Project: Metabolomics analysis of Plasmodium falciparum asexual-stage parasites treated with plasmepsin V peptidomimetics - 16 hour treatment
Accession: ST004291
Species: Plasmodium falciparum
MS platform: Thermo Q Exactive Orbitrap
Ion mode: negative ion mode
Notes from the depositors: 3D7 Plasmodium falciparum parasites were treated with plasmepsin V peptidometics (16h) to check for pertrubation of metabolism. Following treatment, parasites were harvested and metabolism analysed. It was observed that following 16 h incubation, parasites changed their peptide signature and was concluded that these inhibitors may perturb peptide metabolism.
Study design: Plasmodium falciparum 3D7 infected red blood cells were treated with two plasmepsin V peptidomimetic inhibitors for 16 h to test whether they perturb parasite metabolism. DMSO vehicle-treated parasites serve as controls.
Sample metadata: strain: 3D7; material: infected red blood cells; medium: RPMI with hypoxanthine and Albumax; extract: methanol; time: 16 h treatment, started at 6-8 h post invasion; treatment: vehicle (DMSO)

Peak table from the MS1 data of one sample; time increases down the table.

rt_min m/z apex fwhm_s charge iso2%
14.38 462.079 6.0e4 9 - -
14.41 192.018 1.9e5 20 - -
14.41 381.969 8.2e4 8 - -
14.42 123.902 2.0e5 113 - -
14.42 125.900 1.4e5 117 - -
14.42 757.426 6.6e4 13 - -
14.42 142.917 5.9e4 16 - -
14.42 570.388 5.5e4 9 1 -
14.42 140.919 5.4e4 15 - -
14.46 246.062 2.0e5 14 1 -
14.46 155.059 5.6e4 22 - -
14.47 261.073 2.5e5 13 - -
14.47 260.981 1.6e5 22 - -
14.47 110.985 1.4e5 14 - -
14.49 146.025 7.9e4 3 - -
14.49 266.010 5.5e4 10 - -
14.49 118.964 5.1e4 14 - -
14.50 258.982 1.9e5 18 - -
14.50 532.258 1.1e5 16 - -
14.50 276.854 5.2e4 13 - -
14.52 438.772 6.4e4 15 - -
14.52 716.794 5.0e4 13 - -
14.54 459.826 8.2e4 14 - -
14.54 228.081 7.2e4 13 - -
14.54 759.424 7.2e4 13 1 -
14.54 430.740 5.5e4 14 - -
14.55 85.029 1.1e5 21 - -
14.55 125.018 7.6e4 15 - -
14.55 468.130 5.1e4 11 - -
14.57 196.055 1.4e5 16 - -
14.57 221.082 9.0e4 34 - -
14.57 223.994 5.0e4 11 - -
14.58 146.025 1.7e5 12 - -
14.58 421.870 1.2e5 16 - -
14.58 147.043 1.1e5 14 - -
14.58 146.030 9.9e4 12 - -
14.58 285.050 9.7e4 12 - -
14.58 129.039 9.6e4 15 - -
14.58 146.069 8.2e4 7 - -
14.58 97.984 6.5e4 15 - -
14.58 294.179 5.8e4 6 - -
14.60 321.131 2.4e5 14 1 -
14.60 166.023 1.4e5 36 - -
14.60 598.384 8.1e4 11 - -
14.60 377.881 7.3e4 15 - -
14.60 242.052 5.9e4 22 - -
14.60 118.964 5.7e4 4 - -
14.62 283.958 3.1e5 14 - -
14.62 402.021 2.7e5 12 1 14
14.62 406.966 1.6e5 11 - -
14.62 202.004 1.2e5 10 - -
14.62 168.028 1.1e5 14 - -
14.62 311.989 6.3e4 10 - -
14.62 549.073 6.1e4 9 - -
14.62 274.033 5.5e4 9 - -
14.62 379.956 5.2e4 12 - -
14.62 285.956 5.1e4 9 - -
14.63 369.011 2.3e5 11 - -
14.63 87.009 1.3e5 28 - -
14.63 293.979 1.1e5 10 - -
14.63 587.030 7.0e4 8 - -
14.63 342.000 5.2e4 7 - -
14.63 624.988 4.9e4 9 - -
14.65 281.979 2.0e5 13 - -
14.65 366.064 1.0e5 11 - -
14.65 267.963 8.0e4 14 - -
14.65 439.977 6.2e4 9 - -
14.65 824.561 6.2e4 5 - -
14.66 582.085 1.1e5 13 - -
14.66 405.982 1.0e5 10 - -
14.66 90.028 8.6e4 14 - -
14.66 118.964 5.7e4 4 - -
14.66 129.019 5.4e4 13 - -
14.66 161.057 5.3e4 15 - -
14.66 620.043 5.0e4 5 - -
14.68 187.002 8.6e4 21 - -
14.68 116.951 6.6e4 16 - -
14.68 548.090 6.1e4 8 - -
14.68 371.219 6.1e4 11 - -
14.70 740.502 2.8e5 101 1 -
14.70 211.002 2.3e5 13 - -
14.70 366.109 1.8e5 20 - -
14.70 365.068 1.6e5 12 - -
14.70 307.044 1.3e5 13 - -
14.70 235.170 5.9e4 9 - -
14.70 300.049 5.7e4 13 - -
14.70 304.044 5.4e4 10 - -
14.70 289.033 5.1e4 6 - -
14.70 534.987 5.1e4 9 - -
14.71 149.046 3.1e5 33 - -
14.71 330.071 3.0e5 8 1 -
14.71 368.027 2.0e5 9 1 -
14.71 375.011 1.9e5 12 - -
14.71 354.924 8.5e4 10 - -
14.71 383.065 7.3e4 19 - -
14.71 634.945 6.3e4 9 - -
14.71 140.960 4.8e4 9 - -
14.73 277.033 2.7e5 13 - -
14.73 337.054 2.1e5 12 - -
14.73 435.031 1.7e5 14 - -
14.73 85.029 1.5e5 16 - -
14.73 128.960 1.4e5 26 - -
14.73 114.980 1.0e5 16 - -
14.73 320.823 7.3e4 8 - -
14.73 116.973 6.8e4 5 - -
14.73 284.268 6.5e4 8 - -
14.74 170.970 2.9e5 20 - -
14.74 188.981 1.6e5 18 - -
14.74 154.975 1.4e5 18 - -
14.74 95.014 1.0e5 27 - -
14.74 141.968 8.5e4 14 - -
14.74 385.147 8.3e4 11 - -
14.74 314.989 7.9e4 11 - -
14.74 256.236 7.4e4 32 - -
14.74 272.054 5.8e4 11 - -
14.74 294.903 5.5e4 14 - -
14.74 296.883 5.2e4 6 - -
14.74 263.000 5.0e4 10 - -
14.74 129.967 4.9e4 14 - -
14.76 218.991 2.7e5 18 - -
14.76 126.980 2.4e5 19 - -
14.76 87.009 1.6e5 12 - -
14.76 266.979 1.5e5 10 - -
14.76 238.937 1.3e5 19 - -
14.76 199.001 1.1e5 18 - -
14.76 193.035 1.1e5 20 - -
14.76 125.025 1.0e5 23 - -
14.76 254.968 8.4e4 15 - -
14.76 500.993 7.3e4 4 - -
14.76 120.038 7.0e4 5 - -
14.76 116.968 6.7e4 9 - -
14.76 474.966 6.5e4 9 - -
14.76 316.968 6.4e4 13 - -
14.76 700.906 6.2e4 9 - -
14.76 543.144 5.7e4 6 - -
14.76 336.914 5.6e4 8 - -
14.76 298.958 5.3e4 15 - -
14.76 350.940 4.8e4 7 - -
14.76 378.972 4.8e4 8 - -
14.77 304.115 1.6e5 13 - -
14.77 416.925 1.2e5 23 - -
14.77 581.100 1.1e5 8 - -
14.77 341.016 1.1e5 12 - -
14.77 303.060 1.1e5 10 - -
14.77 256.947 1.0e5 21 - -
14.77 266.872 8.3e4 11 - -
14.77 547.105 7.4e4 9 - -
14.77 311.169 6.3e4 7 - -
14.77 383.026 5.5e4 7 - -
14.79 193.065 1.5e5 16 - -
14.79 401.037 1.3e5 14 - -
14.79 325.085 1.1e5 11 - -
14.79 292.995 8.5e4 8 - -
14.79 356.903 8.0e4 27 - -
14.79 440.972 6.0e4 7 - -
14.79 516.880 5.0e4 10 - -
14.80 255.039 2.3e5 12 - -
14.80 109.041 1.2e5 13 - -
14.80 167.044 1.2e5 14 - -
14.80 273.049 1.1e5 11 - -
14.80 272.089 1.0e5 20 - -
14.80 444.931 7.2e4 13 - -
14.80 369.041 5.2e4 4 - -
14.80 200.981 5.0e4 14 - -
14.80 345.071 4.8e4 9 - -
14.82 404.998 1.9e5 10 - -
14.82 322.928 1.8e5 14 - -
14.82 376.896 1.4e5 12 - -
14.82 823.567 1.2e5 18 1 -
14.82 334.838 7.1e4 9 - -
14.82 328.133 5.9e4 5 - -
14.82 304.956 5.8e4 11 - -
14.82 456.860 4.8e4 14 - -
14.84 367.043 2.9e5 11 - -
14.84 145.074 2.5e5 7 - -
14.84 201.019 1.2e5 13 - -
14.84 125.036 1.1e5 14 - -
14.84 504.955 8.6e4 8 - -
14.84 396.839 7.3e4 14 - -
14.84 522.840 5.4e4 4 - -
14.84 223.010 5.0e4 11 - -
14.85 227.008 1.0e5 13 - -
14.85 460.840 5.8e4 9 - -
14.85 596.755 5.5e4 13 - -
14.85 291.131 5.2e4 7 - -
14.85 169.098 5.0e4 5 - -
14.87 458.841 1.1e5 14 - -
14.87 384.929 6.6e4 7 - -
14.87 616.838 5.6e4 7 - -
14.87 484.886 5.1e4 5 - -
14.88 420.886 3.0e5 13 1 38
14.88 382.930 2.3e5 14 - -
14.88 247.016 1.3e5 14 - -
14.88 316.055 8.9e4 9 - -
14.88 620.800 7.1e4 12 - -
14.88 582.842 4.9e4 11 - -
14.88 355.032 4.9e4 8 - -
14.90 482.886 1.1e5 10 - -
14.90 558.799 7.0e4 12 - -
14.90 720.757 5.1e4 7 - -
14.91 520.842 1.6e5 12 - -
14.91 354.011 7.1e4 9 - -
14.91 144.976 5.8e4 16 - -
14.91 514.809 5.5e4 7 - -
14.93 116.972 1.2e5 17 - -
14.93 116.943 1.0e5 7 - -
14.93 160.974 7.4e4 9 - -
14.93 116.948 5.8e4 9 - -
14.93 160.923 5.7e4 9 - -
14.95 267.072 9.2e4 11 - -
14.95 88.040 8.9e4 12 - -
14.95 264.929 8.5e4 12 - -
14.96 467.015 1.6e5 11 - -
14.96 116.976 5.3e4 5 - -
14.98 487.100 1.4e5 16 - -
14.98 311.110 9.1e4 10 - -
14.98 115.004 9.0e4 16 - -
14.98 446.829 5.0e4 18 - -
14.99 269.943 1.6e5 12 - -
14.99 116.951 1.3e5 23 - -
14.99 407.854 1.2e5 11 - -
15.01 346.875 1.1e5 12 - -
15.01 116.946 1.1e5 29 - -
15.01 309.897 8.4e4 11 - -
15.01 231.987 8.2e4 12 - -
15.01 160.927 7.0e4 10 - -
15.01 200.942 6.9e4 35 - -
15.01 227.951 6.3e4 10 - -
15.01 936.557 4.8e4 10 - -
15.03 102.056 9.5e4 16 - -
15.03 507.811 6.0e4 9 - -
15.04 308.916 1.1e5 25 - -
15.04 445.811 7.5e4 10 - -
15.04 363.865 5.5e4 10 - -
15.06 139.984 1.5e5 15 - -
15.06 211.002 7.1e4 16 - -
15.07 371.989 1.1e5 13 - -
15.11 334.033 2.8e5 14 1 -
15.11 290.043 1.2e5 12 - -
15.11 506.728 8.4e4 6 - -
15.12 243.099 1.6e5 15 - -
15.12 97.984 7.9e4 7 - -
15.12 255.072 6.7e4 13 - -
15.12 171.139 6.1e4 10 - -
15.14 368.915 1.3e5 13 - -
15.15 239.077 7.2e4 15 - -
15.15 270.957 5.7e4 13 - -
15.17 114.020 1.5e5 16 - -
15.17 242.151 1.2e5 24 - -
15.17 115.077 5.8e4 4 - -
15.17 132.044 5.2e4 11 - -
15.19 406.871 1.8e5 14 - -
15.19 116.943 1.4e5 5 - -
15.19 506.827 9.6e4 13 - -
15.19 160.923 9.5e4 21 - -
15.19 444.826 9.5e4 14 - -
15.19 583.383 7.8e4 15 - -
15.19 408.869 7.4e4 13 - -
15.19 247.984 6.2e4 13 - -
15.20 160.935 8.5e4 26 - -
15.20 210.029 8.3e4 13 - -
15.20 301.056 8.1e4 9 - -
15.20 160.960 7.6e4 28 - -
15.20 706.741 5.5e4 6 - -
15.22 687.665 5.4e4 13 - -
15.22 606.783 5.3e4 12 - -
15.22 203.067 4.8e4 5 - -
15.23 644.031 1.7e5 11 1 10
15.23 362.881 5.8e4 13 - -
15.23 468.871 5.2e4 14 - -
15.25 540.725 7.2e4 7 - -
15.25 266.010 7.2e4 46 - -
15.27 220.887 3.1e5 70 - -
15.27 302.534 1.2e5 13 - -
15.27 586.708 7.8e4 13 - -
15.27 298.070 5.7e4 13 - -
15.28 241.093 1.7e5 16 - -
15.30 362.861 7.3e4 49 - -
15.31 756.621 6.5e4 4 - -
15.33 463.978 1.6e5 22 - -
15.33 118.964 1.5e5 85 - -
15.33 298.994 1.2e5 12 - -
15.33 836.603 1.1e5 39 - -
15.33 258.038 1.1e5 13 - -
15.33 914.512 6.5e4 12 - -
15.35 214.049 2.8e5 12 - -
15.35 358.800 8.8e4 56 - -
15.35 775.601 8.1e4 12 - -
15.35 396.935 7.1e4 8 - -
15.35 113.024 5.9e4 14 - -
15.35 912.513 5.9e4 8 - -
15.35 252.004 5.6e4 11 - -
15.36 116.974 1.5e5 10 - -
15.36 296.978 1.3e5 13 - -
15.36 160.973 1.0e5 9 - -
15.36 852.511 8.7e4 36 - -
15.36 568.654 7.3e4 9 - -
15.36 236.902 6.8e4 10 - -
15.38 337.821 1.3e5 55 - -
15.38 116.948 1.1e5 15 - -
15.38 160.931 7.4e4 14 - -
15.38 420.800 6.0e4 19 - -
15.38 640.684 5.5e4 11 - -
15.38 236.829 5.1e4 14 - -
15.38 174.915 5.0e4 19 - -
15.38 346.056 5.0e4 11 - -
15.39 638.686 2.4e5 55 - -
15.39 455.752 6.1e4 21 - -
15.39 643.643 5.8e4 13 - -
15.39 484.952 5.6e4 8 - -
15.39 339.819 4.8e4 9 - -
15.41 422.952 1.3e5 13 - -
15.41 173.016 1.3e5 9 - -
15.41 97.984 1.2e5 7 - -
15.41 838.601 1.0e5 37 - -
15.41 705.645 8.3e4 11 - -
15.41 806.599 5.6e4 15 - -
15.43 134.970 1.1e5 62 - -
15.43 652.597 1.0e5 41 - -
15.43 320.844 9.0e4 51 - -
15.43 293.831 6.5e4 11 - -
15.43 456.751 6.3e4 7 - -
15.44 679.505 9.6e4 81 - -
15.44 261.909 8.7e4 47 - -
15.44 235.170 4.9e4 9 - -
15.46 612.642 2.3e5 54 - -
15.46 726.621 6.7e4 15 - -
15.47 360.862 3.3e5 59 - -
15.47 267.039 2.3e5 14 1 -
15.47 254.862 2.2e5 64 - -
15.47 307.115 1.7e5 14 1 -
15.47 244.903 1.4e5 13 - -
15.47 505.729 1.3e5 24 - -
15.47 526.361 8.0e4 11 - -
15.47 344.859 7.2e4 13 - -
15.47 516.683 5.6e4 13 - -
15.49 498.774 3.3e5 52 - -
15.49 206.947 2.4e5 15 - -
15.49 537.730 1.1e5 51 - -
15.49 276.854 1.1e5 63 - -
15.49 637.688 1.0e5 20 - -
15.49 850.513 9.5e4 49 - -
15.49 800.644 6.7e4 17 - -
15.49 375.777 5.9e4 13 - -
15.49 755.622 5.3e4 9 - -
15.49 105.936 5.0e4 10 - -
15.51 556.708 1.2e5 47 1 19
15.51 155.919 8.1e4 42 - -
15.51 399.821 6.8e4 24 - -
15.51 236.836 5.8e4 7 - -
15.51 366.995 5.6e4 5 - -
15.52 98.949 2.0e5 54 - -
15.52 240.857 2.0e5 56 - -
15.52 698.689 1.2e5 45 - -
15.52 693.623 6.4e4 12 - -
15.52 222.885 6.3e4 13 - -
15.52 478.727 6.1e4 28 - -
15.54 476.728 2.4e5 51 - -
15.54 736.645 2.3e5 53 - -
15.54 242.895 2.2e5 56 - -
15.54 340.814 1.3e5 47 - -
15.54 686.667 6.6e4 12 - -
15.54 724.623 6.3e4 10 - -
15.54 149.034 5.5e4 11 - -
15.54 394.781 5.1e4 12 - -
15.55 177.932 2.9e5 55 - -
15.55 256.871 1.4e5 57 - -
15.55 141.974 1.4e5 13 - -
15.55 625.664 1.1e5 30 - -
15.55 600.729 1.0e5 50 - -
15.55 486.752 1.0e5 24 - -
15.55 487.751 1.0e5 13 - -
15.55 656.664 9.7e4 26 - -
15.55 171.041 8.1e4 17 - -
15.55 725.621 6.6e4 15 - -
15.55 179.930 5.8e4 6 - -
15.55 645.643 5.8e4 6 - -
15.55 233.078 5.7e4 10 - -
15.55 643.642 5.0e4 6 - -
15.57 674.644 3.2e5 55 - -
15.57 117.963 2.3e5 90 - -
15.57 598.731 2.0e5 55 - -
15.57 162.954 2.0e5 85 - -
15.57 432.738 1.9e5 55 - -
15.57 738.643 1.5e5 49 - -
15.57 184.986 1.2e5 13 - -
15.57 606.685 1.0e5 19 1 -
15.57 299.865 9.0e4 35 - -
15.57 876.556 7.4e4 33 - -
15.57 700.687 6.6e4 19 - -
15.57 856.578 6.0e4 20 1 -
15.57 296.824 5.7e4 21 - -
15.57 875.556 5.3e4 10 - -
15.57 663.621 4.9e4 15 - -
15.59 354.821 7.2e4 32 - -
15.60 237.865 3.3e5 59 - -
15.60 514.683 2.4e5 54 - -
15.60 212.044 1.1e5 14 - -
15.60 236.886 8.4e4 40 - -
15.62 262.903 3.1e5 59 - -
